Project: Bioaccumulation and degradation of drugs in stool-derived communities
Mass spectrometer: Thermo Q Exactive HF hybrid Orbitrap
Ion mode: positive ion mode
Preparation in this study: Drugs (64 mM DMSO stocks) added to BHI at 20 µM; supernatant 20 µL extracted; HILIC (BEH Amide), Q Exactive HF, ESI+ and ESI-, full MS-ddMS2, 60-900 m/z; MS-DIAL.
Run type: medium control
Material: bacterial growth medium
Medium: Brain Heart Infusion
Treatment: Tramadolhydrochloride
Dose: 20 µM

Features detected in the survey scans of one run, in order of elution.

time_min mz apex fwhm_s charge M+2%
2.15 253.118 5.8e5 4 - -
2.15 497.345 5.8e5 4 - -
2.15 273.218 5.7e5 2 - -
2.15 271.140 4.8e5 4 - -
2.16 235.130 5.0e6 5 - -
2.16 293.172 3.3e6 2 - -
2.16 257.101 1.9e6 2 - -
2.16 326.171 1.4e6 6 - -
2.16 117.102 1.2e6 2 - -
2.16 550.335 1.1e6 2 - -
2.16 273.074 9.6e5 1 - -
2.16 479.287 9.6e5 3 - -
2.16 346.161 9.0e5 3 - -
2.16 217.155 8.9e5 2 - -
2.16 513.268 8.7e5 2 - -
2.16 673.404 8.5e5 2 - -
2.16 82.053 8.3e5 2 - -
2.16 214.107 8.1e5 4 - -
2.16 790.413 7.8e5 7 - -
2.16 414.188 5.0e5 4 - -
2.16 238.155 4.3e5 7 - -
2.16 157.134 3.5e5 2 - -
2.17 725.398 4.2e6 2 1 -
2.17 524.345 3.3e6 3 1 -
2.17 229.155 2.1e6 3 - -
2.17 235.097 2.1e6 3 - -
2.17 581.366 1.9e6 3 1 -
2.17 76.076 1.3e6 3 - -
2.17 399.260 1.2e6 5 1 -
2.17 158.096 1.2e6 2 - -
2.17 549.340 1.1e6 2 - -
2.17 374.276 1.1e6 2 - -
2.17 207.124 7.1e5 5 - -
2.17 421.242 6.7e5 3 - -
2.17 507.209 6.5e5 4 - -
2.17 224.151 5.5e5 2 - -
2.17 292.118 5.4e5 3 - -
2.17 401.276 5.1e5 4 - -
2.17 415.219 4.0e5 6 - -
2.17 546.328 3.5e5 2 - -
2.17 631.320 3.1e6 2 1 -
2.17 360.195 2.7e6 7 1 -
2.17 386.168 2.3e6 2 - -
2.17 657.397 1.5e6 2 1 -
2.17 282.156 1.2e6 3 - -
2.17 126.066 1.0e6 3 - -
2.17 422.240 8.8e5 3 - -
2.17 171.113 6.0e5 3 - -
2.17 253.154 5.9e5 4 - -
2.17 732.466 4.9e5 2 - -
2.17 170.081 4.5e5 3 - -
2.17 326.208 3.6e5 4 - -
2.18 393.236 3.9e6 2 - -
2.18 221.103 2.7e6 2 - -
2.18 173.129 1.6e6 3 - -
2.18 225.160 9.9e5 3 - -
2.18 315.192 9.0e5 2 - -
2.18 602.366 8.6e5 3 1 -
2.18 220.108 4.7e5 4 - -
2.18 60.546 4.5e5 3 - -
2.19 207.088 3.7e6 2 - -
2.19 276.171 3.7e6 2 - -
2.19 229.064 3.4e6 3 - -
2.19 303.106 2.6e6 2 - -
2.19 638.387 2.1e6 2 - -
2.19 305.150 1.5e6 2 - -
2.19 548.258 1.4e6 2 - -
2.19 259.165 1.2e6 2 - -
2.19 225.087 1.0e6 3 - -
2.19 210.110 1.0e6 1 - -
2.19 433.245 9.3e5 4 - -
2.19 321.145 9.0e5 2 - -
2.19 618.361 7.8e5 2 - -
2.19 289.224 7.7e5 2 - -
2.19 414.235 7.7e5 2 - -
2.19 240.123 7.0e5 3 - -
2.19 182.081 6.8e5 3 - -
2.19 399.273 6.7e5 2 - -
2.19 419.190 6.7e5 2 - -
2.19 441.246 6.2e5 2 - -
2.19 519.293 6.1e5 3 - -
2.19 436.219 6.0e5 2 - -
2.19 219.124 5.2e5 2 - -
2.19 442.266 5.0e5 2 - -
2.19 172.956 4.9e5 3 - -
2.19 339.166 4.9e5 4 - -
2.19 317.171 4.8e5 2 - -
2.19 553.299 4.4e5 4 - -
2.19 243.183 4.4e5 5 - -
2.19 228.069 4.3e5 2 - -
2.19 314.150 4.2e5 4 - -
2.19 60.547 3.7e5 3 - -
2.19 145.097 3.7e5 2 - -
2.19 384.224 3.6e5 2 - -
2.19 267.116 3.6e5 2 - -
2.20 213.123 4.3e6 3 1 -
2.20 115.087 3.6e6 2 - -
2.20 185.128 2.8e6 3 1 -
2.20 153.054 2.1e6 2 - -
2.20 271.165 2.1e6 2 - -
2.20 376.160 2.1e6 2 - -
2.20 181.097 1.6e6 4 - -
2.20 258.109 1.5e6 2 - -
2.20 378.166 1.5e6 2 - -
2.20 461.334 1.4e6 3 - -
2.20 346.234 1.3e6 3 - -
2.20 210.160 1.2e6 2 - -
2.20 358.208 1.0e6 2 - -
2.20 428.251 1.0e6 3 - -
2.20 355.161 9.9e5 2 - -
2.20 547.298 9.8e5 3 1 -
2.20 351.202 9.1e5 2 - -
2.20 526.271 9.0e5 2 - -
2.20 441.223 8.8e5 4 1 -
2.20 413.276 7.8e5 5 - -
2.20 150.058 7.3e5 15 - -
2.20 99.301 7.2e5 2 - -
2.20 210.135 7.1e5 2 - -
2.20 379.197 6.9e5 2 - -
2.20 724.400 6.9e5 2 - -
2.20 349.176 6.9e5 2 - -
2.20 302.171 6.9e5 4 - -
2.20 477.271 6.5e5 3 1 -
2.20 170.092 6.1e5 2 - -
2.20 135.030 5.5e5 2 - -
2.20 99.303 5.5e5 2 - -
2.20 264.243 5.1e5 2 - -
2.20 282.181 5.0e5 2 - -
2.20 62.036 4.9e5 3 - -
2.20 394.177 4.3e5 3 - -
2.20 228.135 4.2e5 4 - -
2.20 314.207 4.0e5 2 - -
2.20 286.176 3.5e5 8 - -
2.20 251.114 3.9e6 2 - -
2.20 239.139 1.9e6 2 - -
2.20 240.171 1.7e6 2 - -
2.20 604.346 1.5e6 2 1 -
2.20 236.176 1.4e6 2 - -
2.20 209.129 1.4e6 5 - -
2.20 268.104 1.2e6 2 - -
2.20 140.082 1.2e6 2 - -
2.20 88.076 1.1e6 3 - -
2.20 335.146 1.1e6 2 - -
2.20 258.134 1.1e6 3 - -
2.20 185.092 8.4e5 2 - -
2.20 250.119 7.0e5 3 - -
2.20 232.129 5.8e5 3 - -
2.20 236.059 5.8e5 3 - -
2.20 145.134 5.5e5 2 - -
2.20 720.382 5.1e5 2 - -
2.20 274.140 4.4e5 2 - -
2.20 484.277 4.2e5 2 - -
2.20 243.134 3.6e5 6 - -
2.20 504.292 3.5e5 2 - -
2.20 273.156 3.5e5 2 - -
2.21 404.133 3.0e6 2 1 -
2.21 689.435 2.8e6 3 1 -
2.21 358.143 2.2e6 5 1 -
2.21 235.075 1.9e6 3 - -
2.21 484.313 9.8e5 2 1 -
2.21 429.235 9.0e5 2 - -
2.21 217.118 9.0e5 5 - -
2.21 279.668 7.9e5 2 - -
2.21 199.108 7.0e5 4 - -
2.21 259.129 6.4e5 5 - -
2.21 123.055 5.5e5 4 - -
2.21 183.076 5.0e5 3 - -
2.21 188.139 4.8e5 2 - -
2.21 132.572 4.6e5 2 - -
2.21 318.166 4.2e5 4 - -
2.21 171.076 3.9e5 3 - -
2.21 302.676 3.8e5 2 - -
2.22 344.182 2.9e6 2 1 -
2.22 345.221 1.6e6 3 2 -
2.22 225.123 1.5e6 3 - -
2.22 317.182 1.3e6 2 - -
2.22 232.168 8.4e5 4 - -
2.22 219.097 7.9e5 4 - -
2.22 193.097 6.5e5 2 - -
2.22 303.211 4.5e5 4 - -
2.22 653.340 4.5e5 3 - -
2.22 291.134 4.2e5 3 - -
2.22 189.123 3.7e5 4 - -
2.22 203.129 1.3e6 2 - -
2.22 162.076 8.1e5 3 - -
2.22 228.123 7.7e5 2 - -
2.22 483.287 4.7e5 3 - -
2.22 272.124 4.4e5 2 - -
2.23 338.182 2.3e6 3 1 -
2.23 233.103 2.0e6 2 - -
2.23 419.232 1.7e6 3 1 -
2.23 279.098 1.4e6 3 - -
2.23 474.235 8.4e5 2 1 -
2.23 334.140 6.7e5 2 - -
2.23 340.048 4.4e5 2 - -
2.23 136.076 3.5e5 9 - -
2.24 713.067 3.4e6 2 - -
2.24 343.188 3.0e6 2 1 -
2.24 711.070 2.8e6 3 1 -
2.24 715.064 2.8e6 3 - -
2.24 146.081 1.9e6 3 - -
2.24 709.073 1.6e6 2 - -
2.24 717.061 1.5e6 2 - -
2.24 329.150 1.2e6 2 1 -
2.24 719.058 5.9e5 2 - -
2.24 338.050 5.2e5 2 - -
2.24 226.118 5.1e5 2 - -
2.24 446.054 4.8e5 2 - -
2.24 707.076 4.0e5 2 - -
2.24 444.057 3.9e5 2 - -
2.24 496.276 3.8e5 2 - -
2.24 499.058 3.8e5 2 - -
2.24 501.055 3.6e5 2 - -
2.24 552.061 3.5e5 2 - -
2.24 63.540 4.2e6 1 - -
2.24 132.066 3.2e6 2 - -
2.24 202.082 2.6e6 2 1 -
2.24 185.056 9.3e5 2 - -
2.24 229.083 6.4e5 2 - -
2.24 63.790 5.0e5 2 - -
2.24 158.081 4.3e5 8 - -
2.25 160.108 2.4e6 3 - -
2.25 247.108 2.3e6 2 - -
2.25 336.192 1.4e6 3 - -
2.25 490.276 1.4e6 4 - -
2.25 375.191 1.2e6 2 - -
2.25 157.108 1.1e6 3 - -
2.25 371.193 8.4e5 2 - -
2.25 332.128 7.9e5 2 - -
2.25 130.050 7.3e5 4 - -
2.25 213.087 6.6e5 2 - -
2.25 427.207 5.9e5 3 - -
2.26 279.137 4.0e6 2 1 -
2.26 273.192 2.1e6 2 - -
2.26 159.124 1.4e6 2 - -
2.26 253.030 1.3e6 2 - -
2.26 288.156 8.7e5 4 - -
2.26 257.150 6.4e5 4 - -
2.26 125.071 5.7e5 3 - -
2.26 180.102 5.0e5 2 - -
2.26 242.186 4.0e6 2 - -
2.26 229.064 3.6e6 2 - -
2.26 141.102 3.4e6 2 - -
2.26 227.139 3.3e6 2 1 -
2.26 216.098 3.1e6 4 - -
2.26 196.097 2.2e6 2 - -
2.26 287.171 1.7e6 3 - -
2.26 408.224 1.5e6 2 - -
2.26 63.790 1.3e6 2 - -
2.26 210.101 1.1e6 2 - -
2.26 84.912 1.1e6 3 - -
2.26 199.071 1.1e6 4 - -
2.26 235.144 9.4e5 2 - -
2.26 86.909 6.4e5 2 - -
2.26 167.118 5.6e5 2 - -
2.26 712.413 5.1e5 2 - -
2.27 260.143 3.9e6 2 1 -
2.27 84.081 2.3e6 2 - -
2.27 477.238 1.3e6 3 - -
2.27 601.334 1.0e6 2 - -
2.27 417.216 9.6e5 5 - -
2.27 189.113 8.8e5 2 - -
2.27 269.126 8.8e5 3 - -
2.27 182.985 8.5e5 9 - -
2.27 201.124 3.9e5 2 - -
2.27 77.039 3.7e5 2 - -
2.28 112.896 4.7e6 3 - -
2.28 215.139 1.2e6 2 - -
2.28 96.310 1.1e6 2 - -
2.28 96.312 8.1e5 2 - -
2.28 272.161 6.2e5 3 - -
2.28 146.060 3.7e6 2 - -
2.28 499.199 3.5e6 2 1 -
2.28 409.187 1.1e6 2 - -
2.28 167.058 1.1e6 2 - -
2.28 354.941 1.0e6 2 - -
2.28 105.801 5.0e5 2 - -
2.29 210.129 4.0e6 2 - -
2.29 484.044 4.0e6 2 - -
2.29 91.055 3.8e6 2 - -
2.29 144.081 3.4e6 2 - -
2.29 159.092 3.1e6 2 - -
2.29 664.191 2.7e6 2 - -
2.29 132.081 2.0e6 2 - -
2.29 145.108 2.0e6 2 - -
2.29 315.931 1.9e6 2 - -
2.29 332.218 1.6e6 4 - -
2.29 190.086 1.6e6 2 - -
2.29 591.290 1.5e6 5 - -
2.29 545.118 1.5e6 2 - -
2.29 77.039 1.3e6 2 - -
2.29 114.893 1.3e6 3 - -
2.29 207.113 1.1e6 2 - -
2.29 93.070 1.0e6 2 - -
2.29 317.928 9.3e5 2 - -
2.29 515.193 8.7e5 2 - -
2.29 192.096 8.6e5 2 - -
2.29 119.073 7.6e5 2 - -
2.29 117.058 7.0e5 2 - -
2.29 213.160 6.2e5 4 - -
2.30 130.065 3.2e6 3 - -
2.30 282.049 3.1e6 3 - -
2.30 553.334 2.3e6 6 1 -
2.30 315.182 1.6e6 2 - -
2.30 244.093 1.5e6 2 - -
2.30 112.051 1.4e6 2 - -
2.30 353.137 1.3e6 2 - -
2.30 314.207 1.2e6 2 - -
2.30 201.089 1.0e6 3 - -
2.30 537.154 8.9e5 2 - -
2.30 60.499 8.3e5 2 - -
2.30 60.500 7.3e5 2 - -
2.30 399.892 6.1e5 2 - -
2.30 211.144 5.7e5 3 - -
2.30 104.918 3.8e5 3 - -
2.30 409.921 3.9e6 2 - -
2.30 206.886 3.4e6 2 - -
2.30 528.995 2.5e6 2 - -
2.30 124.923 2.3e6 2 - -
2.30 252.046 2.2e6 3 - -
2.30 411.919 1.8e6 2 - -
2.30 404.135 1.8e6 4 - -
2.30 331.117 1.4e6 2 - -
2.30 471.201 1.4e6 3 - -
2.30 327.958 1.1e6 2 - -
2.30 394.209 8.8e5 4 - -
2.30 208.884 7.7e5 2 - -
2.30 79.990 7.3e5 3 - -
2.31 290.847 4.6e6 3 - -
2.31 131.118 3.8e6 2 - -
2.31 100.076 2.2e6 2 - -
2.31 437.216 1.4e6 5 - -
2.31 114.091 1.4e6 6 - -
2.31 302.150 1.4e6 4 - -
2.31 602.367 1.0e6 3 - -
2.31 377.064 4.1e6 2 - -
2.31 433.245 2.3e6 3 - -
2.31 399.260 2.2e6 6 - -
2.31 465.175 1.7e6 3 - -
2.31 427.219 1.6e6 2 - -
2.31 293.973 1.3e6 2 - -
2.31 365.193 6.9e5 2 - -
2.32 375.936 4.2e6 2 - -
2.32 173.129 3.0e6 2 - -
2.32 132.528 2.5e6 2 - -
2.32 131.678 2.4e6 1 - -
2.32 459.898 1.7e6 2 - -
2.32 87.094 1.7e6 2 - -
2.32 461.026 1.3e6 2 - -
2.32 292.845 1.1e6 2 - -
2.32 131.675 1.1e6 2 - -
2.32 403.149 9.4e5 2 - -
2.32 558.314 6.5e5 3 - -
2.33 345.184 1.3e6 3 - -
2.33 543.860 7.6e5 2 - -
2.33 171.149 6.6e5 4 - -
2.33 73.029 4.0e5 2 - -
2.33 265.112 4.0e6 3 - -
2.33 209.128 2.7e6 2 - -
2.33 524.308 2.4e6 3 1 -
2.33 431.232 1.9e6 3 - -
2.33 242.161 1.7e6 2 - -
2.33 195.161 1.7e6 2 - -
2.33 301.095 1.3e6 5 - -
2.33 264.111 1.2e6 3 - -
2.33 469.188 8.0e5 3 - -
2.33 442.266 7.1e5 4 - -
2.33 441.234 7.0e5 3 - -
2.34 305.066 1.6e6 3 - -
2.34 548.307 1.3e6 2 - -
2.34 334.179 1.0e6 2 - -
2.34 391.208 9.8e5 2 - -
2.34 124.087 9.3e5 2 - -
2.34 728.408 8.9e5 3 - -
2.34 125.071 5.8e5 2 - -
2.34 489.271 5.1e5 2 - -
2.34 372.135 4.4e5 2 - -
2.35 203.223 3.4e6 3 - -
2.35 326.148 3.4e6 3 - -
2.35 295.165 3.0e6 3 1 -
2.35 618.259 1.8e6 2 1 -
2.35 196.097 1.8e6 2 - -
2.35 300.041 1.8e6 2 - -
2.35 550.792 1.4e6 2 2 -
2.35 146.165 1.2e6 6 - -
2.35 359.229 1.0e6 3 - -
2.35 669.395 6.9e5 2 - -
2.35 333.121 6.0e5 3 - -
2.35 104.107 6.0e5 2 - -
2.36 330.166 4.2e6 4 1 -
2.36 588.350 1.7e6 2 - -
2.36 360.192 1.7e6 2 - -
2.36 631.345 1.7e6 2 - -
2.36 230.152 1.5e6 3 - -
2.36 711.861 1.1e6 2 - -
2.36 292.166 1.1e6 2 - -
2.36 562.290 8.5e5 2 - -
2.36 277.070 7.7e5 2 - -
2.36 397.185 7.4e5 2 - -
2.36 425.276 6.1e5 2 - -
